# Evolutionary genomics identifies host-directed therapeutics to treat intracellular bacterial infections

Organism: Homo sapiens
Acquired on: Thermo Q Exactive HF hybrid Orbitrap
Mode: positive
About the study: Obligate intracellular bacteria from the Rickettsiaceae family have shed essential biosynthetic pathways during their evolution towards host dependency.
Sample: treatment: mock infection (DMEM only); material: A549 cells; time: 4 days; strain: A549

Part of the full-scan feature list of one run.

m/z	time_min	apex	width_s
369.352	11.84	2.1e6	5
873.829	11.84	1.5e6	5
619.603	11.84	8.9e5	5
921.824	11.85	1.9e6	7
1122.025	11.85	1.1e6	10
1107.006	11.85	1.2e6	10
776.728	11.87	1.3e6	4
1026.983	11.87	9.7e5	7
997.856	11.87	7.3e5	4
992.903	11.88	8.9e6	4
1018.918	11.88	4.9e6	5
1076.999	11.88	9.7e5	3
1024.926	11.89	4.3e6	8
1114.974	11.89	1.3e6	7
852.839	11.89	1.0e6	4
968.901	11.90	5.7e6	8
1088.957	11.90	4.7e6	6
1045.938	11.90	7.3e5	7
1029.959	11.91	2.1e6	6
1007.841	11.91	1.1e6	5
802.745	11.91	9.6e5	4
329.005	11.91	7.7e5	9
904.873	11.91	3.4e6	6
664.588	11.91	1.3e6	82
991.867	11.92	9.8e6	6
1083.005	11.92	8.5e6	6
965.852	11.92	7.5e6	6
969.905	11.92	3.9e6	8
240.227	11.92	2.4e6	4
1048.929	11.92	1.1e6	4
961.430	11.92	8.1e5	4
661.614	11.92	8.0e5	5
1097.021	11.93	8.2e6	7
1016.955	11.93	6.3e6	5
246.723	11.93	3.1e6	4
246.731	11.93	2.9e6	4
878.855	11.93	2.8e6	5
240.219	11.93	2.3e6	5
246.974	11.93	2.2e6	4
246.982	11.93	2.2e6	4
1050.939	11.93	2.0e6	7
687.629	11.93	1.5e6	4
240.470	11.93	1.5e6	5
240.478	11.93	1.5e6	4
253.227	11.93	9.7e5	6
253.235	11.93	9.3e5	5
549.488	11.93	8.4e5	6
981.826	11.93	8.4e5	5
930.888	11.94	1.9e6	7
699.596	11.94	7.6e5	19
253.478	11.94	7.4e5	5
960.346	11.94	7.3e5	4
966.852	11.94	4.5e6	6
301.796	11.94	2.5e6	3
1018.972	11.95	6.2e6	5
1004.958	11.95	5.6e6	4
908.865	11.95	1.9e6	4
662.573	11.95	1.3e6	94
575.504	11.95	1.1e6	4
1077.962	11.95	9.5e5	2
1076.957	11.95	8.8e5	8
1017.883	11.96	2.9e6	8
666.688	11.96	1.7e6	44
939.837	11.96	1.6e6	4
1006.918	11.97	1.3e6	4
751.563	11.97	4.9e6	62
1109.021	11.97	2.5e6	6
301.787	11.97	1.5e6	7
652.672	11.97	1.4e6	57
1043.900	11.97	1.2e6	5
956.902	11.97	1.1e6	5
538.540	11.97	8.1e5	27
624.641	11.98	1.5e6	64
667.691	11.98	1.0e6	37
764.575	11.99	9.0e6	83
1123.036	11.99	2.8e6	6
638.657	11.99	1.8e6	54
1149.052	11.99	1.6e6	5
1044.929	12.00	1.5e6	4
1135.037	12.00	1.2e6	5
982.917	12.00	8.0e5	11
1018.917	12.00	5.7e6	3
988.965	12.00	4.2e6	2
923.840	12.00	2.7e6	3
619.603	12.00	2.3e6	4
897.825	12.00	2.0e6	3
979.868	12.00	1.5e6	4
1005.883	12.00	1.5e6	3
901.859	12.00	1.1e6	4
866.855	12.01	5.6e6	3
962.949	12.01	4.5e6	3
1002.981	12.01	4.2e6	4
976.965	12.01	4.0e6	4
1028.996	12.01	2.4e6	4
563.541	12.01	1.7e6	4
875.843	12.01	1.1e6	4
591.572	12.01	9.2e5	4
1090.969	12.02	6.4e6	5
1116.987	12.02	3.0e6	4
593.586	12.02	1.3e6	3
936.934	12.02	8.7e5	2
647.634	12.02	8.6e5	3
949.855	12.02	8.2e5	5
950.948	12.02	7.5e5	3
1026.942	12.03	8.4e6	5
970.917	12.03	7.6e6	7
992.902	12.03	1.8e6	2
980.866	12.03	8.6e5	4
1046.947	12.03	6.8e6	3
778.744	12.03	3.7e6	3
1539.455	12.03	1.8e6	3
1025.885	12.03	1.3e6	3
681.484	12.03	1.2e6	43
1513.439	12.04	4.0e6	2
1105.031	12.04	2.6e6	3
1487.424	12.04	2.1e6	3
1078.968	12.04	1.2e6	6
752.729	12.04	1.1e6	3
1019.898	12.05	5.7e6	4
1052.958	12.05	4.3e6	4
565.568	12.05	1.7e6	28
488.407	12.05	8.9e5	10
1035.873	12.05	8.8e5	3
993.884	12.06	5.6e6	4
932.904	12.06	2.7e6	4
958.920	12.06	1.8e6	4
253.739	12.06	1.8e6	4
253.990	12.06	1.3e6	4
1016.071	12.06	1.3e6	3
1015.821	12.06	1.2e6	3
715.660	12.06	1.1e6	3
603.535	12.06	1.0e6	4
639.660	12.06	9.7e5	47
468.390	12.06	9.3e5	12
625.644	12.06	7.4e5	52
1111.036	12.06	3.7e6	5
1125.053	12.06	3.7e6	6
247.227	12.06	3.0e6	4
301.792	12.06	2.8e6	8
253.731	12.06	2.6e6	4
247.235	12.06	1.9e6	4
253.982	12.06	1.9e6	4
906.887	12.06	1.9e6	4
247.486	12.06	1.4e6	4
778.591	12.06	1.1e6	16
341.244	12.06	9.1e5	49
578.523	12.06	8.6e5	3
1009.856	12.06	7.7e5	3
301.795	12.07	2.7e6	6
247.478	12.07	2.0e6	4
478.390	12.07	1.4e6	52
1241.026	12.07	1.2e6	3
689.645	12.07	9.4e5	4
639.576	12.07	8.7e5	65
989.498	12.07	7.7e5	3
611.545	12.07	7.7e5	53
665.591	12.07	7.3e5	68
1032.988	12.08	9.9e6	4
436.255	12.08	2.3e6	109
1019.970	12.08	1.4e6	4
959.922	12.08	1.0e6	4
240.974	12.08	7.4e5	2
750.560	12.09	8.1e6	95
997.936	12.09	5.4e6	9
1112.042	12.09	3.1e6	5
967.868	12.09	2.4e6	3
1034.946	12.09	2.3e6	3
936.895	12.09	1.7e6	4
766.582	12.09	1.6e6	54
240.723	12.09	1.0e6	3
1137.053	12.09	1.5e6	5
482.406	12.09	1.2e6	49
1092.986	12.10	8.3e6	4
1118.998	12.10	3.3e6	4
1151.067	12.10	1.5e6	4
984.934	12.10	9.9e5	4
1008.935	12.11	2.7e6	3
673.649	12.11	8.4e5	3
1054.972	12.12	3.9e6	5
1057.032	12.12	2.7e6	3
951.871	12.12	1.8e6	3
647.635	12.12	1.2e6	3
1031.012	12.12	5.3e6	3
1281.053	12.12	4.3e6	3
1004.997	12.12	2.8e6	3
991.984	12.12	2.2e6	2
894.887	12.12	1.7e6	3
675.665	12.12	1.4e6	3
925.856	12.12	1.1e6	3
1351.132	12.12	1.0e6	2
535.509	12.12	1.0e6	3
1007.898	12.12	9.8e5	2
929.890	12.12	9.4e5	3
903.874	12.12	8.0e5	3
1145.015	12.12	7.8e5	7
1074.976	12.13	1.7e6	4
1010.949	12.13	1.6e6	7
640.588	12.13	1.2e6	66
1365.147	12.13	8.6e5	3
1133.060	12.14	1.5e6	3
1080.981	12.14	1.3e6	4
301.787	12.14	1.2e6	7
1113.052	12.14	8.1e6	4
1127.068	12.14	8.1e6	4
520.510	12.14	3.5e6	108
902.817	12.14	1.3e6	22
1027.903	12.14	9.6e5	3
260.738	12.14	8.2e5	3
960.936	12.15	4.4e6	3
1021.915	12.15	3.3e6	2
1107.048	12.15	2.4e6	4
1139.067	12.15	1.9e6	4
1153.084	12.15	1.9e6	4
254.235	12.15	1.3e6	3
254.243	12.15	1.1e6	3
254.494	12.15	7.4e5	3
610.542	12.16	2.0e6	75
391.285	12.16	1.8e6	48
986.953	12.16	1.7e6	4
1093.030	12.16	1.6e6	2
254.485	12.16	1.0e6	3
1569.502	12.16	1.0e6	2
874.786	12.16	9.8e5	20
965.933	12.16	9.0e5	3
1062.975	12.16	8.4e5	5
806.775	12.16	8.1e5	2
247.731	12.16	7.8e5	3
548.504	12.17	1.0e7	15
1075.036	12.17	9.3e6	3
1061.021	12.17	8.9e6	3
998.947	12.17	8.7e6	5
1095.000	12.17	7.1e6	5
1543.485	12.17	6.6e6	2
780.760	12.17	3.5e6	2
876.802	12.17	3.4e6	18
934.919	12.17	2.9e6	3
995.899	12.17	1.6e6	3
338.342	12.17	1.3e6	16
848.771	12.17	1.1e6	19
905.836	12.17	9.6e5	18
1063.978	12.17	9.1e5	4
1439.259	12.17	8.0e5	5
1413.242	12.17	7.7e5	5
1050.978	12.17	1.0e7	7
1121.013	12.17	3.9e6	4
1012.964	12.17	2.0e6	4
1147.026	12.17	1.2e6	4
418.280	12.17	1.1e6	56
1135.075	12.17	1.1e6	6
419.316	12.17	9.9e5	38
903.821	12.17	9.6e5	16
462.307	12.17	8.1e5	40
1179.099	12.17	7.2e5	5
1056.986	12.18	5.7e6	3
1046.036	12.18	4.7e6	2
1076.994	12.18	3.8e6	5
1036.964	12.18	1.9e6	6
537.537	12.18	1.8e6	35
1082.997	12.18	1.8e6	3
675.666	12.18	1.6e6	3
664.458	12.18	1.6e6	56
563.540	12.18	1.5e6	3
850.786	12.18	1.4e6	20
957.922	12.18	1.2e6	3
701.682	12.18	1.0e6	3
1030.970	12.19	9.0e6	3
1059.045	12.19	7.4e6	3
1004.955	12.19	5.0e6	3
979.902	12.19	1.9e6	3
1085.063	12.19	1.9e6	3
1064.992	12.19	9.0e5	6
931.905	12.19	7.8e5	3
1033.028	12.20	4.4e6	3
1019.014	12.20	3.8e6	2
922.917	12.20	2.3e6	3
638.573	12.20	1.6e6	96
1441.276	12.20	1.0e6	3
584.526	12.20	9.4e5	45
1263.189	12.21	1.5e6	3
1111.076	12.21	1.4e6	4
1167.099	12.21	1.3e6	3
953.888	12.21	1.3e6	3
677.680	12.21	7.4e5	6
1026.977	12.21	9.1e6	5
1155.099	12.21	3.7e6	3
1141.084	12.21	3.3e6	3
1123.028	12.21	2.7e6	5
1181.116	12.21	1.6e6	3
1136.081	12.21	8.6e5	5
1121.061	12.21	8.4e5	3
1247.089	12.21	7.4e5	3
1052.991	12.22	6.4e6	6
1129.084	12.22	4.4e6	3
1115.068	12.22	4.0e6	3
988.968	12.22	2.6e6	3
1079.008	12.22	2.5e6	6
612.557	12.22	2.3e6	76
475.415	12.22	1.0e6	18
506.421	12.22	8.3e5	47
1273.105	12.22	7.5e5	2
962.950	12.23	2.8e6	3
1104.071	12.23	2.1e6	2
1090.056	12.23	1.7e6	3
301.791	12.23	8.8e5	2
1014.983	12.24	1.1e6	5
1040.996	12.24	9.3e5	3
1085.015	12.24	2.2e6	3
1074.068	12.24	1.7e6	2
1028.994	12.25	6.1e6	4
1087.079	12.25	3.3e6	3
1059.000	12.25	1.8e6	2
230.175	12.25	1.0e6	46
1113.093	12.25	9.9e5	3
225.209	12.25	8.6e5	42
1007.933	12.25	7.8e5	3
703.697	12.25	7.3e5	3
1125.050	12.26	6.1e6	3
1061.060	12.26	4.4e6	3
1047.045	12.26	4.1e6	3
1055.008	12.26	3.3e6	4
1169.116	12.26	2.4e6	3
951.952	12.26	2.1e6	2
1081.023	12.26	1.1e6	5
981.919	12.26	1.0e6	3
1209.149	12.26	9.5e5	3
239.225	12.26	7.7e5	38
1195.132	12.26	7.5e5	3
1331.252	12.27	4.1e6	3
1183.132	12.27	2.2e6	3
1021.031	12.27	1.0e6	2
1073.017	12.27	7.7e6	2
1157.115	12.27	1.7e6	3
1143.096	12.27	1.4e6	6
1016.998	12.27	8.3e5	4
990.983	12.27	7.8e5	3
492.405	12.28	1.1e6	55
1113.048	12.28	8.5e5	3
1031.011	12.30	3.7e6	3
1057.024	12.30	1.4e6	5
1197.148	12.30	1.0e6	3
1115.109	12.30	9.9e5	3
1153.081	12.30	7.9e5	3
1127.067	12.31	4.7e6	3
1006.000	12.31	1.8e6	3
1211.164	12.31	1.0e6	3
1089.092	12.31	9.1e5	3
1075.080	12.31	7.8e5	2
1102.053	12.32	2.7e6	3
1399.315	12.32	2.4e6	3
1185.146	12.32	1.0e6	3
1059.041	12.35	7.5e5	5
1130.085	12.35	8.7e5	2
400.298	12.48	7.2e5	62
228.105	12.66	1.8e6	32
235.238	12.72	9.3e5	5
353.157	12.72	1.5e6	3
397.184	12.72	1.1e6	4
368.426	12.72	7.8e5	3
226.952	12.73	1.8e6	2
430.915	12.73	1.5e6	2
498.902	12.73	9.2e5	2
362.927	12.73	9.2e5	2
300.145	12.75	9.5e5	35
242.121	12.75	9.3e5	3
245.270	12.75	8.9e5	2
